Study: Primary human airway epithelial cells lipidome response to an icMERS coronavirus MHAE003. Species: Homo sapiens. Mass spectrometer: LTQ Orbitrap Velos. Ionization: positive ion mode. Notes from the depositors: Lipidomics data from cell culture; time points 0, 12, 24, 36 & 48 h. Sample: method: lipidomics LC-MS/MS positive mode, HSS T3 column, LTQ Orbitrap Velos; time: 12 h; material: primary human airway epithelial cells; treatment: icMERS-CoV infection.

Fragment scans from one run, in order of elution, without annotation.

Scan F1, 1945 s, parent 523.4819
165.160   2 / 309.373   4 / 311.349   4 / 393.446   3 / 401.417   2 / 410.450   4 / 417.499   2 / 421.350   3 / 448.666   2 / 449.543   8 / 462.552   2 / 463.510   17 / 464.528   3 / 465.505   45 / 466.431   2 / 467.467   11 / 478.532   3 / 487.519   10 / 489.440   2 / 491.547   6 / 505.454   100 / 506.544   98 / 507.607   3

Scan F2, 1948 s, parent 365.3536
109.139   80 / 123.109   100 / 125.149   35 / 155.185   41 / 191.239   29 / 225.224   31 / 306.684   27 / 308.359   26 / 320.668   22 / 346.659   67 / 348.429   70

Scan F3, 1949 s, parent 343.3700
113.072   11 / 161.142   12 / 173.145   12 / 175.211   25 / 187.198   14 / 189.175   30 / 191.221   11 / 203.208   35 / 215.164   13 / 217.278   67 / 245.225   37 / 259.313   100 / 288.283   21

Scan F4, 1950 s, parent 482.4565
140.084   3 / 281.352   3 / 283.314   3 / 310.359   4 / 382.471   3 / 397.422   4 / 408.413   14 / 421.668   4 / 422.506   9 / 423.398   7 / 424.395   8 / 425.722   34 / 427.366   8 / 434.508   4 / 437.443   35 / 438.465   3 / 440.471   3 / 446.541   7 / 447.494   20 / 450.509   7 / 463.533   26 / 464.529   100 / 465.513   71

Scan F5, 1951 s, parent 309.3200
83.102   29 / 125.156   51 / 127.164   5 / 137.153   56 / 139.135   12 / 140.166   5 / 151.112   74 / 205.207   7 / 217.221   4 / 225.249   25 / 239.304   100 / 281.318   6

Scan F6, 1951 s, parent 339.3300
109.151   4 / 121.161   2 / 123.123   6 / 135.175   2 / 137.107   4 / 151.094   3 / 163.177   3 / 177.225   3 / 179.186   2 / 197.211   3 / 225.286   5 / 227.043   4 / 233.241   3 / 255.302   2 / 267.305   2 / 279.282   4 / 283.344   10 / 311.376   2 / 321.388   100 / 322.359   5

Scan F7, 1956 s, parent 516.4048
248.301   4 / 249.310   3 / 277.339   3 / 372.405   5 / 386.419   3 / 390.396   3 / 393.425   4 / 394.404   4 / 404.427   24 / 418.452   3 / 427.969   4 / 428.673   3 / 438.756   4 / 443.535   4 / 444.517   3 / 453.532   20 / 454.712   4 / 458.518   15 / 459.450   16 / 460.400   37 / 461.190   3 / 469.943   3 / 470.758   14 / 471.498   50 / 472.440   8 / 473.504   6 / 474.532   4 / 480.652   12 / 481.579   8 / 484.679   4 / 488.369   3 / 497.750   23 / 498.580   100 / 499.557   29 / 501.569   3 / 507.715   5

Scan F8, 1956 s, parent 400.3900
133.131   34 / 185.217   54 / 191.201   39 / 199.233   57 / 201.223   59 / 207.067   46 / 231.260   49 / 247.182   69 / 309.346   57 / 384.386   100

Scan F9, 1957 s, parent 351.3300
97.101   6 / 99.086   2 / 109.093   10 / 113.084   4 / 123.121   12 / 125.138   6 / 137.118   7 / 141.124   4 / 151.131   12 / 155.145   5 / 163.212   3 / 165.170   12 / 169.212   3 / 175.192   3 / 197.186   3 / 205.247   2 / 207.221   8 / 211.236   4 / 221.280   6 / 225.269   5 / 231.228   2 / 239.303   9 / 267.332   7 / 291.327   3 / 293.342   11 / 294.348   3 / 295.331   13 / 309.377   5 / 319.397   5 / 333.404   100 / 334.347   5

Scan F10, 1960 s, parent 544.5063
140.143   31 / 293.245   3 / 319.260   1 / 405.370   18 / 431.385   7 / 432.381   17 / 544.506   100

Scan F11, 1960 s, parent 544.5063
140.146   4 / 293.316   3 / 405.478   51 / 432.499   100 / 433.187   8 / 488.481   16 / 508.555   2 / 509.533   2 / 525.713   2 / 526.579   14 / 527.488   5

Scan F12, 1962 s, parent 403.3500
95.126   6 / 160.186   8 / 164.177   7 / 175.195   18 / 176.206   17 / 189.210   6 / 202.236   7 / 203.226   6 / 214.263   6 / 215.268   8 / 218.258   8 / 220.281   9 / 229.260   7 / 230.269   12 / 240.292   9 / 248.315   10 / 254.306   17 / 257.320   8 / 271.325   9 / 272.316   15 / 324.393   10 / 367.438   64 / 385.470   100

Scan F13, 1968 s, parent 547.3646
263.268   3 / 333.408   3 / 404.680   4 / 429.438   2 / 444.737   4 / 471.796   2 / 473.664   7 / 486.830   4 / 489.591   17 / 490.555   14 / 491.440   17 / 498.289   2 / 501.691   6 / 503.718   6 / 505.447   3 / 511.012   6 / 511.750   9 / 512.625   2 / 513.799   3 / 514.728   12 / 515.650   19 / 519.691   3 / 528.628   37 / 529.608   100 / 530.641   26 / 531.518   2

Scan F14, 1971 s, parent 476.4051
209.263   4 / 364.436   100 / 420.449   13 / 441.674   2 / 444.725   2 / 448.662   3 / 459.527   26

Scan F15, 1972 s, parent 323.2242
97.134   75 / 123.159   100 / 124.018   11 / 151.167   82 / 155.188   16 / 183.997   12 / 197.194   27 / 209.249   18 / 211.225   59 / 222.039   12 / 225.280   47 / 238.247   11 / 239.265   41 / 240.265   20 / 249.295   27 / 251.312   12 / 253.297   44 / 263.173   45 / 266.271   21 / 267.233   82 / 279.324   17 / 304.176   18 / 306.301   84 / 309.124   11

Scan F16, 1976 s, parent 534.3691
138.128   4 / 321.125   17 / 351.323   2 / 377.188   100 / 433.250   33 / 489.313   4

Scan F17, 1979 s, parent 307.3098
125.129   6 / 135.145   5 / 151.078   30 / 153.179   34 / 165.199   9 / 165.950   7 / 172.120   5 / 177.206   19 / 181.210   5 / 208.976   11 / 219.767   9 / 221.209   5 / 222.085   6 / 242.893   16 / 249.276   9 / 250.307   100 / 262.961   32 / 271.795   19 / 279.274   35 / 290.703   40

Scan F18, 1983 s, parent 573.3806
291.327   5 / 403.438   5 / 455.533   4 / 461.481   11 / 470.688   4 / 471.540   4 / 474.460   4 / 475.743   4 / 481.390   5 / 484.722   7 / 485.657   6 / 489.531   4 / 491.548   4 / 494.742   4 / 498.600   9 / 499.574   10 / 500.726   6 / 509.425   5 / 510.473   4 / 512.665   10 / 513.559   12 / 514.568   6 / 516.491   17 / 517.500   15 / 522.736   4 / 525.571   8 / 526.691   9 / 527.668   12 / 528.658   10 / 536.900   6 / 537.738   8 / 538.618   7 / 544.683   4 / 554.648   53 / 555.603   100 / 556.422   18

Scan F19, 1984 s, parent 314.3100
123.066   14 / 128.145   13 / 168.104   13 / 180.132   11 / 193.225   10 / 206.134   22 / 218.088   18 / 229.250   27 / 230.289   17 / 236.296   11 / 239.239   12 / 240.284   13 / 270.712   73 / 279.229   100 / 286.328   30 / 295.713   93 / 298.298   42

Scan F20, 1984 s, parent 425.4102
123.160   22 / 138.147   61 / 139.081   13 / 140.174   15 / 155.128   36 / 169.214   8 / 257.257   29 / 271.335   11 / 367.422   11 / 369.442   100 / 380.668   10 / 384.424   24 / 389.654   23 / 411.376   9

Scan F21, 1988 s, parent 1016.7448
227.215   100 / 228.046   5 / 271.300   7 / 315.310   2 / 359.308   8 / 403.366   2 / 998.796   4 / 999.955   14

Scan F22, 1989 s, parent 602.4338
307.356   2 / 372.415   3 / 448.510   2 / 471.664   3 / 474.686   3 / 486.464   2 / 488.706   5 / 489.551   18 / 490.537   13 / 502.675   3 / 503.592   9 / 515.444   100 / 516.286   5 / 526.570   3 / 527.625   4 / 528.838   9 / 529.663   3 / 530.663   2 / 539.651   7 / 542.568   8 / 543.609   6 / 544.646   17 / 545.868   10 / 546.587   9 / 555.698   5 / 556.926   5 / 557.726   10 / 558.592   2 / 559.463   3 / 566.596   11 / 567.657   3 / 570.709   6 / 572.604   3 / 583.644   26 / 584.676   74 / 585.703   29

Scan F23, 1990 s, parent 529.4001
211.052   11 / 267.115   19 / 361.157   8 / 417.219   97 / 473.282   100

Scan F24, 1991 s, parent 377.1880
265.208   3 / 293.279   3 / 321.193   100 / 321.954   4 / 358.344   2 / 359.403   16

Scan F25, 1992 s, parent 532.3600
219.260   3 / 361.366   8 / 365.655   4 / 377.448   5 / 386.461   3 / 388.663   3 / 389.440   4 / 394.461   3 / 418.354   7 / 432.851   4 / 433.655   3 / 434.998   3 / 447.396   10 / 455.484   4 / 459.718   3 / 471.069   6 / 472.548   17 / 473.551   10 / 475.578   36 / 476.450   88 / 480.659   4 / 485.746   5 / 486.686   8 / 487.591   14 / 488.363   7 / 489.556   17 / 490.773   4 / 496.668   8 / 497.526   8 / 500.716   14 / 502.775   4 / 503.875   3 / 504.748   5 / 514.609   100 / 515.561   33 / 517.755   5

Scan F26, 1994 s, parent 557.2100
183.177   8 / 340.068   8 / 444.492   3 / 455.439   2 / 472.384   4 / 493.598   2 / 499.545   3 / 500.489   6 / 501.471   8 / 511.229   3 / 512.413   2 / 521.526   2 / 538.622   14 / 540.114   100 / 540.855   4

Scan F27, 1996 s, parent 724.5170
153.144   3 / 195.109   3 / 196.227   17 / 199.254   9 / 440.479   2 / 591.670   3 / 599.734   4 / 600.694   2 / 601.689   2 / 603.785   3 / 625.733   14 / 626.739   10 / 630.739   100 / 631.685   4 / 639.636   3 / 643.716   3 / 649.847   2 / 660.602   2 / 661.689   6 / 663.787   3 / 664.767   8 / 665.829   6 / 666.750   9 / 667.681   3 / 679.770   7 / 680.874   4 / 681.662   5 / 687.796   3 / 688.828   4 / 689.866   4 / 692.781   2 / 705.770   15 / 706.726   25 / 707.704   11

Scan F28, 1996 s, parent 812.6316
95.086   2 / 109.102   3 / 110.021   4 / 120.966   19 / 146.982   3 / 184.073   36 / 207.998   100 / 265.252   3 / 299.311   3 / 588.450   4 / 605.550   26 / 627.531   12 / 629.475   4

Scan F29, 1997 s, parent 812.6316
184.147   2 / 208.085   15 / 459.487   3 / 515.507   100 / 516.455   4 / 576.596   2 / 605.738   17 / 627.720   24 / 628.601   4 / 629.763   5 / 645.894   2 / 671.729   5 / 673.750   2 / 689.827   3 / 700.869   10 / 706.922   2 / 710.740   3 / 714.775   10 / 725.761   21 / 727.666   4 / 735.723   3 / 736.787   3 / 752.845   3 / 753.779   14 / 754.786   7 / 759.648   2 / 769.729   5 / 776.749   3 / 778.196   4 / 778.911   4 / 782.828   3 / 794.779   20 / 795.771   5

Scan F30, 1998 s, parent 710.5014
195.183   14 / 196.218   100 / 196.865   11 / 569.595   6 / 625.446   2 / 649.801   2 / 650.674   4 / 651.580   7 / 652.694   4 / 674.927   5 / 677.839   3 / 691.852   7 / 692.753   9 / 693.850   4

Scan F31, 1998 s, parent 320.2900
84.081   32 / 125.028   32 / 135.083   100 / 190.170   31 / 193.205   31 / 204.047   36 / 205.199   53 / 228.211   40 / 263.090   34 / 264.259   100 / 275.310   35

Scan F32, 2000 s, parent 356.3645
90.069   6 / 135.089   5 / 161.168   2 / 163.134   4 / 175.209   4 / 189.232   6 / 191.236   5 / 203.197   21 / 213.204   2 / 217.180   20 / 218.101   4 / 231.251   46 / 233.266   3 / 268.207   2 / 273.287   100 / 274.211   5 / 283.147   11 / 293.999   2 / 297.227   4 / 309.830   3 / 312.375   3 / 322.370   3 / 340.323   28

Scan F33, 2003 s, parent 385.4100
188.083   7 / 189.091   22 / 217.122   100 / 270.315   6 / 271.318   3 / 323.331   3 / 324.334   2 / 367.367   2

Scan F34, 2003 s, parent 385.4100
189.195   10 / 217.231   100 / 218.084   5 / 301.178   2 / 329.391   5 / 368.423   5

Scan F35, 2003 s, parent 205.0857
83.978   9 / 118.853   6 / 133.132   9 / 135.873   21 / 145.857   4 / 147.093   13 / 149.956   12 / 154.846   8 / 158.196   3 / 163.187   51 / 164.161   28 / 181.876   2 / 187.137   100 / 196.826   2

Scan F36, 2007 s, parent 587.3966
218.227   3 / 353.422   3 / 367.437   2 / 401.695   2 / 417.655   3 / 430.675   3 / 443.389   4 / 459.430   3 / 471.289   2 / 475.524   6 / 487.696   4 / 511.759   3 / 513.572   3 / 514.696   7 / 523.710   7 / 524.718   4 / 525.738   4 / 527.011   3 / 527.680   12 / 529.484   29 / 530.587   12 / 531.553   29 / 541.636   7 / 542.732   10 / 543.684   10 / 545.644   4 / 550.754   5 / 551.760   7 / 552.658   4 / 553.711   3 / 555.729   6 / 557.439   4 / 568.706   21 / 569.645   100 / 570.492   17 / 571.537   6

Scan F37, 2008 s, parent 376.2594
123.125   12 / 134.180   4 / 151.160   5 / 163.213   5 / 193.201   6 / 221.226   4 / 266.268   5 / 275.289   5 / 293.322   40 / 313.244   7 / 319.381   9 / 334.249   4 / 340.950   12 / 344.374   6 / 358.432   100 / 359.439   25

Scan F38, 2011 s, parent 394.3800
99.043   3 / 110.138   4 / 123.165   4 / 137.168   7 / 205.234   3 / 282.344   14 / 337.385   8 / 350.363   5 / 351.412   4 / 363.664   4 / 374.960   4 / 377.440   100 / 378.431   6

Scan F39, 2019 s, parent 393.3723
95.077   3 / 109.064   9 / 111.092   3 / 123.104   8 / 136.125   7 / 137.103   7 / 149.085   4 / 151.163   5 / 163.141   3 / 165.179   6 / 193.201   3 / 207.252   4 / 239.263   3 / 267.288   4 / 280.329   3 / 281.276   9 / 309.346   6 / 323.336   5 / 336.276   3 / 337.347   11 / 357.411   10 / 361.399   3 / 375.439   100 / 376.383   75

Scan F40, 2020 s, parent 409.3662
95.096   2 / 97.073   2 / 109.110   3 / 111.138   4 / 123.103   14 / 125.150   5 / 139.134   3 / 151.160   4 / 153.124   5 / 154.139   2 / 179.173   4 / 191.117   2 / 205.199   3 / 249.239   2 / 255.221   3 / 265.241   2 / 283.344   2 / 297.372   4 / 309.384   3 / 323.395   2 / 325.345   3 / 349.431   7 / 350.416   5 / 353.367   43 / 365.428   4 / 377.440   5 / 381.462   3 / 390.442   19 / 391.441   100
